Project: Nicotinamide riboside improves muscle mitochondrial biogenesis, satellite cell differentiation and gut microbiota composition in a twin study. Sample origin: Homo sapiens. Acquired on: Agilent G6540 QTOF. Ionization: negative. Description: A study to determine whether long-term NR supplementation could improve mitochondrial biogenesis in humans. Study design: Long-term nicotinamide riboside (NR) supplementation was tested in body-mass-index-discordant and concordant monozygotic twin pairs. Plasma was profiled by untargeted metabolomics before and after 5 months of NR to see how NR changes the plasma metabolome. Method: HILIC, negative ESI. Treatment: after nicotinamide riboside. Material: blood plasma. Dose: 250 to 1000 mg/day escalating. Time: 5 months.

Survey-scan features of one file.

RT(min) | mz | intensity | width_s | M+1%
3.52 | 955.974 | 8.4e2 | 16 | -
3.53 | 551.001 | 1.2e3 | 17 | -
3.53 | 698.999 | 9.2e2 | 21 | -
3.53 | 541.003 | 8.8e2 | 2 | -
3.53 | 392.990 | 8.4e2 | 5 | -
3.53 | 795.008 | 8.4e2 | 18 | -
3.54 | 382.998 | 1.2e3 | 8 | -
3.54 | 665.002 | 1.1e3 | 44 | -
3.54 | 661.008 | 1.0e3 | 12 | -
3.54 | 603.005 | 9.8e2 | 7 | -
3.54 | 627.003 | 8.9e2 | 5 | -
3.54 | 648.996 | 8.0e2 | 6 | -
3.54 | 230.988 | 7.9e2 | 9 | -
3.55 | 681.004 | 1.1e3 | 28 | -
3.55 | 256.988 | 9.7e2 | 12 | -
3.55 | 338.998 | 9.7e2 | 7 | -
3.55 | 667.003 | 9.2e2 | 28 | -
3.55 | 663.000 | 9.0e2 | 12 | -
3.55 | 692.995 | 8.8e2 | 4 | -
3.55 | 651.004 | 8.1e2 | 6 | -
3.56 | 505.002 | 1.2e3 | 20 | -
3.56 | 502.995 | 1.1e3 | 29 | -
3.56 | 422.999 | 1.1e3 | 16 | -
3.56 | 462.990 | 9.4e2 | 4 | -
3.57 | 250.995 | 1.1e3 | 14 | -
3.57 | 402.999 | 1.1e3 | 17 | -
3.57 | 336.991 | 1.0e3 | 38 | -
3.57 | 654.998 | 1.0e3 | 51 | -
3.57 | 292.989 | 9.8e2 | 13 | -
3.57 | 712.999 | 9.4e2 | 17 | -
3.57 | 821.005 | 8.5e2 | 53 | -
3.57 | 691.002 | 8.4e2 | 40 | -
3.57 | 291.002 | 8.1e2 | 12 | -
3.57 | 823.006 | 8.1e2 | 18 | -
3.57 | 845.005 | 8.1e2 | 7 | -
3.57 | 887.006 | 7.9e2 | 12 | -
3.58 | 436.992 | 1.2e3 | 2 | -
3.58 | 124.991 | 1.1e3 | 5 | -
3.58 | 646.994 | 9.9e2 | 4 | -
3.58 | 628.996 | 9.2e2 | 14 | -
3.58 | 683.003 | 8.5e2 | 5 | -
3.59 | 314.994 | 1.3e3 | 10 | -
3.59 | 566.996 | 1.2e3 | 16 | -
3.60 | 498.993 | 1.2e3 | 10 | -
3.60 | 594.998 | 1.1e3 | 4 | -
3.60 | 576.995 | 1.1e3 | 24 | -
3.60 | 414.999 | 1.1e3 | 12 | -
3.60 | 818.998 | 9.8e2 | 20 | -
3.60 | 608.999 | 9.6e2 | 40 | -
3.60 | 606.997 | 9.5e2 | 17 | -
3.60 | 743.005 | 9.5e2 | 10 | -
3.60 | 282.994 | 9.4e2 | 4 | -
3.60 | 412.993 | 8.7e2 | 17 | -
3.60 | 688.998 | 8.2e2 | 18 | -
3.61 | 679.002 | 1.1e3 | 18 | -
3.61 | 354.994 | 1.1e3 | 21 | -
3.61 | 467.002 | 1.0e3 | 6 | -
3.61 | 390.993 | 9.9e2 | 4 | -
3.61 | 520.990 | 8.6e2 | 3 | -
3.61 | 651.000 | 8.4e2 | 32 | -
3.61 | 676.998 | 8.2e2 | 9 | -
3.62 | 631.005 | 9.0e2 | 9 | -
3.62 | 538.991 | 8.0e2 | 2 | -
3.63 | 490.996 | 1.2e3 | 59 | -
3.63 | 638.998 | 1.2e3 | 28 | -
3.63 | 424.991 | 1.2e3 | 9 | -
3.63 | 605.000 | 1.2e3 | 36 | -
3.63 | 548.999 | 1.1e3 | 30 | -
3.63 | 396.995 | 1.0e3 | 22 | -
3.63 | 529.002 | 9.6e2 | 20 | -
3.63 | 832.994 | 9.4e2 | 10 | -
3.63 | 709.002 | 9.2e2 | 25 | -
3.63 | 470.999 | 8.6e2 | 17 | -
3.63 | 783.009 | 8.3e2 | 19 | -
3.64 | 318.986 | 1.2e3 | 6 | -
3.64 | 422.998 | 1.2e3 | 2 | -
3.64 | 582.998 | 1.1e3 | 25 | -
3.64 | 344.986 | 1.1e3 | 10 | -
3.64 | 296.996 | 1.1e3 | 39 | -
3.64 | 682.992 | 9.8e2 | 10 | -
3.64 | 843.008 | 9.3e2 | 40 | -
3.65 | 302.990 | 1.2e3 | 20 | -
3.65 | 452.998 | 1.1e3 | 13 | -
3.65 | 624.997 | 1.1e3 | 35 | -
3.65 | 591.002 | 9.2e2 | 7 | -
3.66 | 472.995 | 1.2e3 | 23 | -
3.66 | 482.995 | 1.1e3 | 34 | -
3.66 | 476.991 | 9.9e2 | 15 | -
3.66 | 434.993 | 9.5e2 | 8 | -
3.66 | 338.992 | 9.3e2 | 6 | -
3.66 | 346.995 | 9.2e2 | 5 | -
3.66 | 577.002 | 8.0e2 | 8 | -
3.66 | 727.011 | 8.0e2 | 7 | -
3.67 | 669.005 | 1.0e3 | 15 | -
3.67 | 380.999 | 9.8e2 | 8 | -
3.67 | 711.002 | 9.5e2 | 23 | -
3.67 | 575.002 | 8.7e2 | 4 | -
3.67 | 787.003 | 8.0e2 | 24 | -
3.69 | 470.994 | 1.1e3 | 22 | -
3.69 | 436.991 | 1.1e3 | 6 | -
3.69 | 587.005 | 1.0e3 | 23 | -
3.69 | 494.999 | 9.9e2 | 18 | -
3.69 | 683.004 | 9.8e2 | 20 | -
3.69 | 602.998 | 9.5e2 | 56 | -
3.69 | 774.996 | 9.2e2 | 7 | -
3.69 | 518.998 | 8.1e2 | 7 | -
3.70 | 745.001 | 1.0e3 | 9 | -
3.70 | 430.998 | 9.0e2 | 12 | -
3.70 | 242.989 | 8.2e2 | 11 | -
3.70 | 674.995 | 8.1e2 | 8 | -
3.70 | 648.993 | 8.0e2 | 7 | -
3.71 | 534.999 | 1.1e3 | 9 | -
3.71 | 632.999 | 1.0e3 | 20 | -
3.71 | 455.002 | 9.1e2 | 7 | -
3.71 | 286.989 | 9.0e2 | 12 | -
3.72 | 572.997 | 1.1e3 | 19 | -
3.72 | 259.000 | 1.1e3 | 37 | -
3.72 | 240.991 | 1.1e3 | 10 | -
3.72 | 334.992 | 1.1e3 | 5 | -
3.72 | 618.999 | 1.0e3 | 32 | -
3.72 | 420.998 | 9.9e2 | 20 | -
3.72 | 570.995 | 9.3e2 | 12 | -
3.72 | 831.007 | 8.9e2 | 23 | -
3.72 | 780.997 | 8.8e2 | 9 | -
3.72 | 839.003 | 8.5e2 | 6 | -
3.72 | 657.006 | 8.0e2 | 8 | -
3.72 | 863.012 | 8.0e2 | 10 | -
3.73 | 474.991 | 9.0e2 | 5 | -
3.73 | 492.997 | 8.8e2 | 18 | -
3.74 | 382.995 | 1.2e3 | 13 | -
3.74 | 304.988 | 1.2e3 | 12 | -
3.74 | 338.997 | 1.1e3 | 13 | -
3.74 | 506.996 | 1.1e3 | 24 | -
3.74 | 693.005 | 1.0e3 | 23 | -
3.74 | 620.993 | 9.9e2 | 10 | -
3.74 | 354.988 | 9.5e2 | 5 | -
3.74 | 284.998 | 9.1e2 | 5 | -
3.74 | 763.006 | 8.9e2 | 7 | -
3.74 | 435.002 | 8.7e2 | 4 | -
3.75 | 314.991 | 1.3e3 | 18 | -
3.75 | 419.000 | 1.1e3 | 6 | -
3.75 | 741.001 | 9.4e2 | 30 | -
3.75 | 512.998 | 8.8e2 | 18 | -
3.75 | 761.000 | 8.2e2 | 32 | -
3.75 | 739.001 | 8.1e2 | 35 | -
3.75 | 744.998 | 8.1e2 | 11 | -
3.76 | 514.999 | 1.1e3 | 42 | -
3.76 | 496.999 | 9.9e2 | 13 | -
3.76 | 368.994 | 9.6e2 | 15 | -
3.76 | 334.996 | 8.9e2 | 7 | -
3.76 | 725.007 | 8.4e2 | 3 | -
3.76 | 721.005 | 8.0e2 | 16 | -
3.77 | 318.989 | 1.2e3 | 3 | -
3.77 | 186.104 | 1.1e3 | 32 | -
3.77 | 400.990 | 1.1e3 | 12 | -
3.77 | 537.003 | 1.0e3 | 13 | -
3.77 | 405.000 | 8.9e2 | 5 | -
3.77 | 342.996 | 8.7e2 | 7 | -
3.78 | 442.994 | 1.2e3 | 20 | -
3.78 | 384.997 | 1.1e3 | 6 | -
3.78 | 522.993 | 1.1e3 | 9 | -
3.78 | 372.997 | 9.4e2 | 9 | -
3.79 | 480.998 | 1.1e3 | 13 | -
3.79 | 615.000 | 1.0e3 | 53 | -
3.79 | 322.989 | 8.2e2 | 7 | -
3.79 | 796.996 | 8.0e2 | 5 | -
3.80 | 532.995 | 1.1e3 | 42 | -
3.80 | 485.001 | 1.1e3 | 23 | -
3.80 | 594.995 | 9.8e2 | 13 | -
3.80 | 669.002 | 9.8e2 | 10 | -
3.80 | 709.005 | 9.5e2 | 15 | -
3.80 | 462.997 | 8.9e2 | 21 | -
3.80 | 626.999 | 8.7e2 | 14 | -
3.81 | 663.002 | 1.1e3 | 35 | -
3.81 | 352.988 | 1.1e3 | 14 | -
3.81 | 582.996 | 9.3e2 | 8 | -
3.81 | 362.994 | 8.9e2 | 6 | -
3.81 | 675.004 | 8.3e2 | 29 | -
3.82 | 274.996 | 1.0e3 | 8 | -
3.82 | 354.995 | 9.5e2 | 6 | -
3.82 | 306.996 | 9.4e2 | 8 | -
3.83 | 388.993 | 1.1e3 | 9 | -
3.83 | 530.996 | 1.1e3 | 13 | -
3.83 | 598.994 | 9.5e2 | 5 | -
3.83 | 701.004 | 9.4e2 | 26 | -
3.83 | 795.005 | 8.3e2 | 10 | -
3.83 | 346.991 | 8.2e2 | 7 | -
3.84 | 401.000 | 1.2e3 | 8 | -
3.84 | 596.998 | 1.1e3 | 35 | -
3.84 | 642.996 | 9.7e2 | 7 | -
3.84 | 466.994 | 9.7e2 | 6 | -
3.84 | 586.999 | 9.6e2 | 12 | -
3.84 | 735.000 | 8.8e2 | 15 | -
3.84 | 446.989 | 8.4e2 | 7 | -
3.84 | 380.992 | 8.0e2 | 12 | -
3.85 | 378.996 | 9.7e2 | 15 | -
3.85 | 256.986 | 9.0e2 | 13 | -
3.85 | 781.004 | 8.9e2 | 59 | -
3.85 | 703.009 | 8.6e2 | 9 | -
3.85 | 791.006 | 8.6e2 | 23 | -
3.85 | 474.992 | 8.3e2 | 16 | -
3.86 | 339.007 | 1.1e3 | 7 | -
3.86 | 518.997 | 1.1e3 | 19 | -
3.86 | 316.989 | 1.0e3 | 10 | -
3.86 | 416.994 | 1.0e3 | 11 | -
3.86 | 737.007 | 9.0e2 | 6 | -
3.86 | 256.990 | 8.3e2 | 5 | -
3.87 | 340.997 | 1.1e3 | 12 | -
3.87 | 466.998 | 1.0e3 | 17 | -
3.88 | 422.999 | 1.2e3 | 32 | -
3.88 | 291.005 | 1.2e3 | 7 | -
3.88 | 480.994 | 9.8e2 | 12 | -
3.88 | 410.997 | 8.7e2 | 33 | -
3.89 | 334.992 | 1.3e3 | 11 | -
3.89 | 440.995 | 1.2e3 | 45 | -
3.89 | 556.998 | 1.2e3 | 12 | -
3.89 | 504.993 | 8.9e2 | 6 | -
3.89 | 865.007 | 8.2e2 | 37 | -
3.90 | 230.988 | 1.0e3 | 55 | -
3.90 | 400.993 | 9.3e2 | 7 | -
3.90 | 524.994 | 9.0e2 | 7 | -
3.91 | 550.996 | 9.9e2 | 21 | -
3.91 | 288.999 | 8.4e2 | 7 | -
3.91 | 415.000 | 8.2e2 | 4 | -
3.92 | 250.993 | 1.0e3 | 15 | -
3.92 | 506.995 | 9.9e2 | 17 | -
3.92 | 511.001 | 9.5e2 | 17 | -
3.92 | 404.990 | 8.9e2 | 10 | -
3.92 | 312.996 | 8.8e2 | 4 | -
3.92 | 272.997 | 8.6e2 | 10 | -
3.93 | 500.994 | 1.2e3 | 35 | -
3.93 | 505.000 | 1.2e3 | 22 | -
3.93 | 366.992 | 1.2e3 | 13 | -
3.93 | 749.004 | 1.0e3 | 28 | -
3.93 | 753.003 | 9.6e2 | 23 | -
3.93 | 849.006 | 8.9e2 | 29 | -
3.93 | 306.996 | 8.8e2 | 7 | -
3.94 | 372.992 | 1.1e3 | 7 | -
3.94 | 392.993 | 1.0e3 | 7 | -
3.94 | 528.996 | 9.8e2 | 24 | -
3.94 | 677.006 | 8.8e2 | 17 | -
3.95 | 368.990 | 1.2e3 | 15 | -
3.95 | 825.006 | 9.3e2 | 57 | -
3.95 | 552.998 | 8.9e2 | 33 | -
3.95 | 200.999 | 8.8e2 | 18 | -
3.95 | 573.002 | 8.7e2 | 9 | -
3.95 | 543.000 | 8.2e2 | 12 | -
3.95 | 478.993 | 7.9e2 | 6 | -
3.96 | 634.997 | 1.1e3 | 31 | -
3.96 | 629.003 | 1.0e3 | 27 | -
3.96 | 574.995 | 1.0e3 | 6 | -
3.96 | 668.994 | 1.0e3 | 12 | -
3.96 | 537.001 | 1.0e3 | 9 | -
3.96 | 582.998 | 9.9e2 | 12 | -
3.96 | 312.990 | 9.1e2 | 7 | -
3.96 | 789.003 | 8.8e2 | 35 | -
3.96 | 380.990 | 8.3e2 | 5 | -
3.97 | 597.007 | 1.1e3 | 7 | -
3.97 | 516.996 | 1.1e3 | 22 | -
3.97 | 342.989 | 1.1e3 | 11 | -
3.97 | 681.000 | 1.0e3 | 48 | -
3.97 | 522.995 | 1.0e3 | 11 | -
3.97 | 524.999 | 1.0e3 | 6 | -
3.97 | 587.003 | 9.3e2 | 4 | -
3.97 | 424.997 | 9.2e2 | 17 | -
3.97 | 802.999 | 8.6e2 | 12 | -
3.97 | 242.993 | 8.3e2 | 7 | -
3.98 | 450.996 | 1.2e3 | 47 | -
3.98 | 320.999 | 1.2e3 | 6 | -
3.98 | 534.998 | 1.2e3 | 41 | -
3.98 | 414.996 | 1.1e3 | 6 | -
3.98 | 438.995 | 1.0e3 | 26 | -
3.98 | 714.999 | 9.7e2 | 17 | -
3.98 | 444.990 | 8.4e2 | 17 | -
3.99 | 569.001 | 1.0e3 | 37 | -
3.99 | 684.999 | 8.4e2 | 38 | -
4.00 | 226.995 | 1.2e3 | 62 | -
4.00 | 401.000 | 1.1e3 | 6 | -
4.00 | 633.001 | 1.0e3 | 20 | -
4.00 | 872.998 | 8.2e2 | 15 | -
4.00 | 713.007 | 8.1e2 | 13 | -
4.01 | 430.992 | 1.1e3 | 20 | -
4.01 | 373.000 | 1.1e3 | 6 | -
4.01 | 498.998 | 1.1e3 | 40 | -
4.01 | 777.005 | 1.0e3 | 52 | -
4.01 | 564.993 | 9.4e2 | 6 | -
4.02 | 439.001 | 1.1e3 | 7 | -
4.02 | 484.990 | 1.0e3 | 8 | -
4.02 | 449.004 | 1.0e3 | 7 | -
4.02 | 607.001 | 1.0e3 | 58 | -
4.02 | 598.998 | 9.7e2 | 11 | -
4.02 | 576.994 | 9.1e2 | 4 | -
4.02 | 527.003 | 9.1e2 | 4 | -
4.02 | 700.996 | 8.7e2 | 6 | -
4.02 | 851.005 | 8.6e2 | 21 | -
4.02 | 905.008 | 8.5e2 | 15 | -
4.02 | 354.989 | 8.3e2 | 7 | -
4.02 | 831.003 | 8.1e2 | 24 | -
4.03 | 592.999 | 1.1e3 | 31 | -
4.03 | 627.002 | 1.1e3 | 19 | -
4.03 | 601.001 | 1.1e3 | 19 | -
4.03 | 709.000 | 8.3e2 | 39 | -
4.04 | 456.995 | 1.2e3 | 60 | -
4.04 | 704.997 | 1.1e3 | 31 | -
4.04 | 570.993 | 1.0e3 | 5 | -
4.05 | 416.994 | 1.2e3 | 6 | -
4.05 | 164.072 | 1.1e3 | 4 | -
4.05 | 378.996 | 1.1e3 | 8 | -
4.05 | 617.001 | 1.0e3 | 29 | -
4.05 | 428.995 | 9.8e2 | 12 | -
4.05 | 334.989 | 9.4e2 | 7 | -
4.05 | 558.995 | 9.3e2 | 31 | -
4.05 | 494.995 | 9.1e2 | 6 | -
4.05 | 567.004 | 9.0e2 | 4 | -
4.05 | 917.012 | 8.2e2 | 35 | -
4.05 | 853.002 | 8.0e2 | 32 | -
4.06 | 420.996 | 1.3e3 | 15 | -
4.06 | 488.995 | 1.2e3 | 45 | -
4.06 | 446.995 | 1.1e3 | 18 | -
4.06 | 466.995 | 1.1e3 | 15 | -
4.06 | 829.004 | 9.7e2 | 26 | -
4.06 | 560.998 | 9.5e2 | 18 | -
4.06 | 342.993 | 9.3e2 | 12 | -
4.06 | 392.991 | 9.2e2 | 13 | -
4.06 | 737.002 | 8.9e2 | 4 | -
4.06 | 594.995 | 8.9e2 | 12 | -
4.06 | 515.002 | 8.3e2 | 6 | -
4.07 | 370.997 | 1.1e3 | 22 | -
4.07 | 396.990 | 1.1e3 | 7 | -
4.07 | 548.996 | 1.0e3 | 13 | -
4.07 | 346.996 | 9.7e2 | 25 | -
4.07 | 703.000 | 9.5e2 | 35 | 40
4.07 | 581.002 | 9.4e2 | 18 | -
4.07 | 647.004 | 9.4e2 | 7 | -
4.07 | 679.002 | 9.3e2 | 11 | -
4.07 | 332.995 | 8.7e2 | 5 | -
4.07 | 436.989 | 8.3e2 | 7 | -
4.07 | 463.001 | 8.2e2 | 4 | -
4.08 | 326.993 | 1.2e3 | 6 | -
4.08 | 570.999 | 1.0e3 | 4 | -
4.08 | 667.001 | 1.0e3 | 26 | -
4.08 | 544.994 | 9.9e2 | 6 | -
4.08 | 625.003 | 8.6e2 | 20 | -
4.08 | 236.980 | 8.6e2 | 6 | -
4.09 | 341.002 | 1.1e3 | 18 | -
4.09 | 430.998 | 1.0e3 | 12 | -
4.09 | 512.997 | 9.8e2 | 12 | -
4.09 | 476.991 | 8.5e2 | 3 | -
4.10 | 631.002 | 1.2e3 | 42 | -
4.10 | 511.000 | 1.0e3 | 12 | -
4.10 | 613.000 | 9.9e2 | 53 | -
4.10 | 482.989 | 8.9e2 | 6 | -
4.10 | 403.000 | 8.7e2 | 10 | -
4.10 | 442.993 | 8.0e2 | 12 | -
4.11 | 554.997 | 9.9e2 | 35 | -
4.11 | 657.000 | 9.5e2 | 28 | -
4.11 | 492.994 | 9.2e2 | 17 | -
4.12 | 574.999 | 1.1e3 | 10 | -
4.12 | 562.998 | 1.0e3 | 40 | -
4.12 | 769.004 | 9.6e2 | 34 | -
4.12 | 725.001 | 8.5e2 | 13 | -
4.13 | 374.992 | 1.2e3 | 23 | -
4.13 | 470.997 | 1.1e3 | 18 | -
4.13 | 755.000 | 1.1e3 | 32 | -
4.13 | 352.990 | 1.0e3 | 3 | -
4.13 | 767.000 | 9.7e2 | 24 | -
4.13 | 404.995 | 9.0e2 | 7 | -
4.13 | 707.001 | 8.4e2 | 42 | -
4.13 | 901.002 | 8.0e2 | 7 | -
4.13 | 794.996 | 7.9e2 | 12 | -
4.14 | 472.999 | 1.2e3 | 34 | -
4.14 | 665.004 | 8.7e2 | 14 | -
4.14 | 682.997 | 8.3e2 | 12 | -
4.15 | 465.000 | 1.2e3 | 12 | -
4.15 | 434.996 | 1.1e3 | 15 | -
4.15 | 366.998 | 1.1e3 | 15 | -
4.15 | 426.992 | 1.1e3 | 20 | -
4.15 | 637.007 | 1.1e3 | 4 | -
4.15 | 561.002 | 1.0e3 | 18 | -
4.15 | 594.993 | 9.8e2 | 6 | -
4.15 | 675.001 | 9.8e2 | 13 | -
4.15 | 444.987 | 9.7e2 | 5 | -
4.15 | 506.999 | 9.6e2 | 7 | -
4.15 | 719.004 | 9.3e2 | 58 | -
4.15 | 751.011 | 9.3e2 | 5 | -
4.15 | 280.985 | 9.0e2 | 4 | -
4.15 | 802.996 | 8.1e2 | 10 | -
4.15 | 402.990 | 8.1e2 | 13 | -
4.16 | 438.996 | 1.1e3 | 20 | -
4.16 | 484.997 | 1.1e3 | 18 | -
4.16 | 584.999 | 1.1e3 | 45 | -
4.16 | 508.993 | 1.1e3 | 6 | -
4.16 | 617.003 | 1.0e3 | 13 | -
4.16 | 537.002 | 1.0e3 | 18 | -
4.16 | 517.003 | 9.8e2 | 10 | -
4.16 | 727.006 | 9.6e2 | 8 | -
4.16 | 467.002 | 9.1e2 | 6 | -
4.16 | 741.006 | 9.1e2 | 22 | -
4.16 | 817.006 | 9.0e2 | 30 | -
4.16 | 580.998 | 8.8e2 | 6 | -
